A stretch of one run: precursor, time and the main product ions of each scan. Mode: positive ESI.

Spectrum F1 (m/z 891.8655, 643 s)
| MZ | Abundance |
| ----- | ----- |
| 265.2532 | 2 |
| 563.5035 | 2 |
| 564.5069 | 4 |
| 565.5164 | 3 |
| 566.5233 | 4 |
| 577.5191 | 5 |
| 578.5225 | 10 |
| 589.5186 | 6 |
| 590.5233 | 10 |
| 591.5345 | 65 |
| 592.5378 | 100 |
| 603.5355 | 34 |
| 604.5386 | 64 |
| 605.5501 | 5 |
| 606.5538 | 11 |
| 617.5491 | 6 |
| 618.5541 | 12 |
| 620.5648 | 3 |
| 632.5684 | 3 |
| 874.7966 | 8 |

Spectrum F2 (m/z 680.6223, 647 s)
| MZ | Abundance |
| ----- | ----- |
| 191.1820 | 2 |
| 203.1833 | 2 |
| 217.1976 | 2 |
| 243.2147 | 6 |
| 285.2522 | 4 |
| 299.2733 | 11 |
| 311.2723 | 4 |
| 369.3465 | 31 |
| 381.3524 | 100 |
| 383.1277 | 3 |
| 383.3666 | 25 |
| 439.2010 | 7 |
| 495.2626 | 16 |
| 551.3306 | 25 |
| 605.5675 | 3 |
| 607.3593 | 2 |
| 607.3934 | 18 |
| 663.4496 | 91 |
| 663.4985 | 2 |
| 663.6114 | 10 |
| 680.6249 | 35 |

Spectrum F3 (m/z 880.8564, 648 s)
| MZ | Abundance |
| ----- | ----- |
| 551.4995 | 3 |
| 552.5055 | 4 |
| 553.5104 | 4 |
| 577.5179 | 23 |
| 578.5219 | 75 |
| 579.5274 | 100 |
| 580.5375 | 73 |
| 581.5405 | 77 |
| 605.5483 | 17 |
| 606.5526 | 61 |
| 607.5566 | 73 |
| 609.5715 | 2 |
| 863.7961 | 4 |
| 878.0080 | 3 |

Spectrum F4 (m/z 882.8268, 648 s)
| MZ | Abundance |
| ----- | ----- |
| 553.4952 | 1 |
| 578.5237 | 4 |
| 579.5269 | 10 |
| 580.5280 | 17 |
| 581.5363 | 18 |
| 582.5482 | 12 |
| 583.5465 | 6 |
| 599.4890 | 1 |
| 600.4893 | 1 |
| 605.5429 | 1 |
| 606.5388 | 1 |
| 606.5597 | 2 |
| 607.5574 | 7 |
| 608.5610 | 12 |
| 609.5633 | 9 |
| 865.8195 | 1 |
| 879.9883 | 1 |
| 880.0720 | 1 |
| 882.8252 | 100 |

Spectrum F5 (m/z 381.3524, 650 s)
| MZ | Abundance |
| ----- | ----- |
| 88.1121 | 3 |
| 95.0844 | 2 |
| 102.1282 | 73 |
| 103.1316 | 29 |
| 109.0983 | 5 |
| 119.0892 | 4 |
| 121.1023 | 2 |
| 133.1034 | 5 |
| 135.1172 | 4 |
| 145.1046 | 5 |
| 147.1161 | 3 |
| 149.1308 | 5 |
| 161.1329 | 3 |
| 173.1300 | 3 |
| 175.1453 | 4 |
| 189.1641 | 4 |
| 191.1737 | 5 |
| 201.1616 | 5 |
| 203.1769 | 7 |
| 215.1794 | 4 |
| 229.1911 | 3 |
| 243.2146 | 3 |
| 257.2246 | 5 |
| 271.2442 | 4 |
| 285.2634 | 6 |
| 299.2762 | 23 |
| 311.2727 | 13 |
| 381.3511 | 100 |

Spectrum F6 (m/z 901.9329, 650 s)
| MZ | Abundance |
| ----- | ----- |
| 339.2902 | 5 |
| 575.4972 | 2 |
| 576.5023 | 6 |
| 577.5137 | 12 |
| 578.5184 | 21 |
| 601.5165 | 27 |
| 602.5184 | 59 |
| 603.5334 | 100 |
| 604.5374 | 45 |
| 619.5569 | 2 |
| 627.5362 | 2 |
| 628.5390 | 4 |
| 629.5472 | 4 |
| 630.5522 | 6 |
| 632.5727 | 3 |
| 866.7728 | 3 |
| 884.7756 | 14 |
| 885.7828 | 3 |

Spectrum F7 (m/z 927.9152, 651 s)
| MZ | Abundance |
| ----- | ----- |
| 271.2420 | 5 |
| 289.2530 | 7 |
| 290.2534 | 4 |
| 339.2891 | 10 |
| 340.2932 | 6 |
| 576.5024 | 3 |
| 601.5135 | 3 |
| 601.5289 | 3 |
| 602.5283 | 6 |
| 603.5325 | 69 |
| 604.5357 | 100 |
| 605.5452 | 6 |
| 627.5336 | 27 |
| 628.5330 | 64 |
| 629.5494 | 22 |
| 630.5433 | 5 |
| 655.5737 | 3 |
| 656.5762 | 2 |
| 892.7725 | 9 |
| 893.7859 | 3 |
| 909.7998 | 4 |
| 910.7900 | 23 |

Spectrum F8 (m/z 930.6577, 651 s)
| MZ | Abundance |
| ----- | ----- |
| 265.2516 | 6 |
| 291.2677 | 3 |
| 293.2832 | 3 |
| 339.2891 | 6 |
| 367.3202 | 3 |
| 575.5020 | 10 |
| 577.5175 | 21 |
| 603.5314 | 76 |
| 604.5432 | 14 |
| 605.5458 | 43 |
| 629.5477 | 40 |
| 631.5626 | 100 |
| 632.6158 | 2 |
| 633.0148 | 2 |
| 633.2084 | 3 |
| 633.2285 | 2 |
| 633.5855 | 11 |
| 657.5792 | 24 |
| 659.5959 | 12 |
| 895.8110 | 6 |
| 913.8197 | 40 |
| 927.8763 | 7 |

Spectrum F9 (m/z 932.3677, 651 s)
| MZ | Abundance |
| ----- | ----- |
| 577.5183 | 3 |
| 578.5198 | 5 |
| 603.5328 | 28 |
| 604.5371 | 57 |
| 605.5424 | 26 |
| 606.5521 | 18 |
| 607.5546 | 6 |
| 629.5472 | 6 |
| 630.5525 | 15 |
| 631.5634 | 52 |
| 632.5673 | 100 |
| 633.5715 | 34 |
| 657.5814 | 2 |
| 658.5814 | 6 |
| 659.5894 | 3 |
| 660.5977 | 3 |
| 914.8242 | 8 |
| 915.8276 | 6 |

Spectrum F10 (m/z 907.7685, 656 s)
| MZ | Abundance |
| ----- | ----- |
| 524.4733 | 2 |
| 551.4971 | 10 |
| 552.5071 | 13 |
| 577.5212 | 6 |
| 578.5164 | 12 |
| 579.5325 | 19 |
| 580.5353 | 30 |
| 591.5336 | 3 |
| 592.5306 | 5 |
| 603.5335 | 4 |
| 604.5385 | 7 |
| 605.5459 | 55 |
| 606.5518 | 100 |
| 607.5590 | 45 |
| 608.5642 | 54 |
| 619.5632 | 3 |
| 620.5667 | 7 |
| 625.5145 | 6 |
| 633.5795 | 27 |
| 634.5839 | 56 |
| 662.6146 | 2 |
| 890.8180 | 4 |

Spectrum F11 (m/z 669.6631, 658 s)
| MZ | Abundance |
| ----- | ----- |
| 147.1162 | 2 |
| 161.1321 | 2 |
| 369.3525 | 71 |
| 370.3554 | 100 |

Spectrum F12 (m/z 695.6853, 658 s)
| MZ | Abundance |
| ----- | ----- |
| 147.1171 | 3 |
| 161.1325 | 2 |
| 243.2110 | 2 |
| 369.3516 | 78 |
| 370.3557 | 100 |
| 580.5372 | 2 |
| 678.6232 | 3 |

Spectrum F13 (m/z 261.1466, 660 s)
| MZ | Abundance |
| ----- | ----- |
| 98.9762 | 100 |
| 99.9777 | 41 |
| 178.0585 | 41 |
| 201.0602 | 65 |
| 244.2045 | 16 |

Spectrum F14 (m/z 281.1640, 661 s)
| MZ | Abundance |
| ----- | ----- |
| 93.0338 | 2 |
| 121.0262 | 5 |
| 122.0344 | 4 |
| 123.0334 | 4 |
| 149.0226 | 61 |
| 150.0262 | 73 |
| 151.0281 | 100 |
| 205.0885 | 2 |
| 206.0879 | 9 |
| 207.0911 | 14 |
| 239.1435 | 2 |
| 281.1643 | 23 |

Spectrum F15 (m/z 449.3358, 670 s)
| MZ | Abundance |
| ----- | ----- |
| 58.8885 | 1 |
| 59.0625 | 39 |
| 102.1258 | 1 |
| 327.9713 | 3 |
| 367.2371 | 2 |
| 449.3403 | 100 |

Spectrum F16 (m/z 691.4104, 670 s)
| MZ | Abundance |
| ----- | ----- |
| 301.1415 | 28 |
| 413.2649 | 100 |
| 691.4163 | 27 |

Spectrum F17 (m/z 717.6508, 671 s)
| MZ | Abundance |
| ----- | ----- |
| 179.1779 | 1 |
| 184.0739 | 6 |
| 203.1777 | 2 |
| 229.2001 | 2 |
| 299.2773 | 2 |
| 301.2909 | 6 |
| 335.3083 | 2 |
| 349.3149 | 2 |
| 367.3150 | 1 |
| 367.3378 | 3 |
| 369.3522 | 9 |
| 370.3466 | 4 |
| 370.3602 | 1 |
| 381.3635 | 4 |
| 383.3665 | 9 |
| 383.3865 | 1 |
| 443.3867 | 3 |
| 563.4873 | 1 |
| 565.5245 | 2 |
| 576.5004 | 8 |
| 576.5275 | 5 |
| 602.5060 | 1 |
| 700.5759 | 2 |
| 700.6075 | 2 |
| 717.6562 | 100 |

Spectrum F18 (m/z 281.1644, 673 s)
| MZ | Abundance |
| ----- | ----- |
| 121.0273 | 5 |
| 122.0345 | 3 |
| 123.0334 | 3 |
| 149.0227 | 58 |
| 150.0262 | 80 |
| 151.0285 | 100 |
| 205.0862 | 4 |
| 206.0869 | 9 |
| 207.0927 | 18 |
| 281.1642 | 23 |

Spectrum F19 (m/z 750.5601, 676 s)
| MZ | Abundance |
| ----- | ----- |
| 88.1123 | 7 |
| 135.1175 | 1 |
| 149.1297 | 1 |
| 161.1291 | 1 |
| 166.1661 | 1 |
| 175.1460 | 1 |
| 203.1856 | 1 |
| 204.1807 | 1 |
| 217.1862 | 1 |
| 219.2022 | 1 |
| 243.2068 | 1 |
| 257.2277 | 1 |
| 259.2408 | 1 |
| 288.2771 | 1 |
| 363.3232 | 1 |
| 364.3163 | 1 |
| 364.3340 | 2 |
| 365.3268 | 1 |
| 365.3532 | 1 |
| 367.3232 | 1 |
| 368.3372 | 1 |
| 369.2100 | 1 |
| 369.3506 | 15 |
| 370.3543 | 23 |
| 371.3594 | 12 |
| 733.6334 | 1 |
| 733.6707 | 15 |
| 750.5551 | 100 |

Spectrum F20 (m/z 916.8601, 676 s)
| MZ | Abundance |
| ----- | ----- |
| 59.0634 | 3 |
| 365.3231 | 4 |
| 369.3639 | 2 |
| 565.5460 | 20 |
| 565.5757 | 11 |
| 573.4752 | 3 |
| 577.5119 | 6 |
| 589.5062 | 3 |
| 589.5348 | 5 |
| 591.5408 | 33 |
| 593.5797 | 9 |
| 601.5242 | 13 |
| 602.5299 | 5 |
| 603.5310 | 66 |
| 605.5333 | 3 |
| 605.5628 | 3 |
| 615.5262 | 3 |
| 617.5540 | 100 |
| 619.5989 | 53 |
| 629.5460 | 23 |
| 631.5666 | 10 |
| 643.6046 | 46 |
| 645.6159 | 26 |
| 671.6215 | 7 |
| 881.5507 | 3 |
| 899.8101 | 17 |
| 899.8512 | 25 |
| 908.7530 | 6 |

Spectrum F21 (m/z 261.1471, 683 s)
| MZ | Abundance |
| ----- | ----- |
| 98.9764 | 100 |
| 99.9733 | 10 |
| 142.0394 | 80 |
| 142.0848 | 18 |
| 242.9740 | 56 |

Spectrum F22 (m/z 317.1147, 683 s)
| MZ | Abundance |
| ----- | ----- |
| 88.1090 | 2 |
| 256.9620 | 4 |
| 257.2404 | 2 |
| 317.1140 | 100 |

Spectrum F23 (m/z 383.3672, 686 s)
| MZ | Abundance |
| ----- | ----- |
| 81.0716 | 2 |
| 95.0868 | 2 |
| 123.1191 | 1 |
| 133.0994 | 1 |
| 135.1168 | 1 |
| 147.1146 | 2 |
| 149.1326 | 2 |
| 161.1313 | 2 |
| 163.1505 | 2 |
| 175.1479 | 2 |
| 177.1603 | 1 |
| 189.1647 | 3 |
| 193.1937 | 1 |
| 203.1805 | 2 |
| 205.1977 | 1 |
| 215.1823 | 1 |
| 217.1960 | 1 |
| 229.1907 | 1 |
| 245.2269 | 1 |
| 257.2250 | 2 |
| 259.2413 | 2 |
| 271.2375 | 2 |
| 273.2556 | 1 |
| 287.2738 | 4 |
| 301.1391 | 35 |
| 301.2895 | 13 |
| 313.2881 | 6 |
| 383.3642 | 100 |

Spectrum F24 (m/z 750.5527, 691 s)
| MZ | Abundance |
| ----- | ----- |
| 88.1135 | 3 |
| 347.3279 | 2 |
| 369.3513 | 100 |
| 733.6873 | 12 |
| 750.5547 | 48 |

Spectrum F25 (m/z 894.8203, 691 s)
| MZ | Abundance |
| ----- | ----- |
| 161.1339 | 2 |
| 201.1700 | 1 |
| 367.3379 | 6 |
| 369.3528 | 7 |
| 485.4232 | 2 |
| 513.4573 | 3 |
| 577.5142 | 2 |
| 595.5389 | 69 |
| 607.5496 | 4 |
| 621.5598 | 35 |
| 623.5743 | 34 |
| 649.5836 | 34 |
| 809.5916 | 2 |
| 829.6603 | 2 |
| 859.7188 | 3 |
| 877.7614 | 3 |
| 894.8240 | 100 |

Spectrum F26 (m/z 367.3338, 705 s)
| MZ | Abundance |
| ----- | ----- |
| 88.1130 | 100 |
| 89.1160 | 34 |
| 322.3118 | 2 |
| 367.3357 | 13 |

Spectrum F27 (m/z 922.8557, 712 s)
| MZ | Abundance |
| ----- | ----- |
| 367.3321 | 4 |
| 473.4393 | 2 |
| 621.5557 | 5 |
| 623.5729 | 100 |
| 649.5890 | 46 |
| 651.6039 | 2 |
| 922.8572 | 84 |

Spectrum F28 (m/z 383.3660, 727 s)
| MZ | Abundance |
| ----- | ----- |
| 81.0727 | 3 |
| 95.0866 | 2 |
| 109.0994 | 2 |
| 121.0974 | 3 |
| 133.1035 | 3 |
| 135.1167 | 3 |
| 147.1164 | 2 |
| 149.1344 | 2 |
| 161.1321 | 2 |
| 163.1476 | 3 |
| 173.1316 | 2 |
| 175.1474 | 4 |
| 189.1643 | 5 |
| 217.1937 | 2 |
| 257.2281 | 3 |
| 287.2712 | 5 |
| 301.1402 | 100 |
| 301.2895 | 25 |
| 313.2896 | 10 |
| 365.3286 | 2 |

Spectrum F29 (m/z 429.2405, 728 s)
| MZ | Abundance |
| ----- | ----- |
| 59.0621 | 4 |
| 88.1130 | 5 |
| 102.1250 | 3 |
| 165.0915 | 2 |
| 295.2032 | 2 |
| 324.8517 | 1 |
| 324.9572 | 4 |
| 369.2145 | 1 |
| 371.1610 | 2 |
| 383.3294 | 13 |
| 393.2898 | 3 |
| 429.2436 | 100 |

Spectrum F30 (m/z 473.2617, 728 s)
| MZ | Abundance |
| ----- | ----- |
| 59.0636 | 13 |
| 88.1136 | 2 |
| 255.0494 | 3 |
| 394.8357 | 3 |
| 413.2659 | 33 |
| 414.2533 | 13 |
| 438.9447 | 3 |
| 473.2631 | 100 |

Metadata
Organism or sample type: Homo sapiens
Study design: Lipidomics of HuH-7_Lok liver cells with stable overexpression of NAFLD-associated genes (TM6SF2 wild type and E167K variant) or antisense knockdown, grown in delipidated serum medium and loaded with oleic acid. The design compares variant and wild-type overexpression with vector controls, and knockdown with scrambled controls.
Run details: method: positive mode QTOF; genotype: TM6SF2 E167K overexpression; material: cells; medium: delipidated serum DMEM; treatment: BSA-oleic acid; dose: 200 uM; time: 24 hours; strain: HuH-7_Lok
Title: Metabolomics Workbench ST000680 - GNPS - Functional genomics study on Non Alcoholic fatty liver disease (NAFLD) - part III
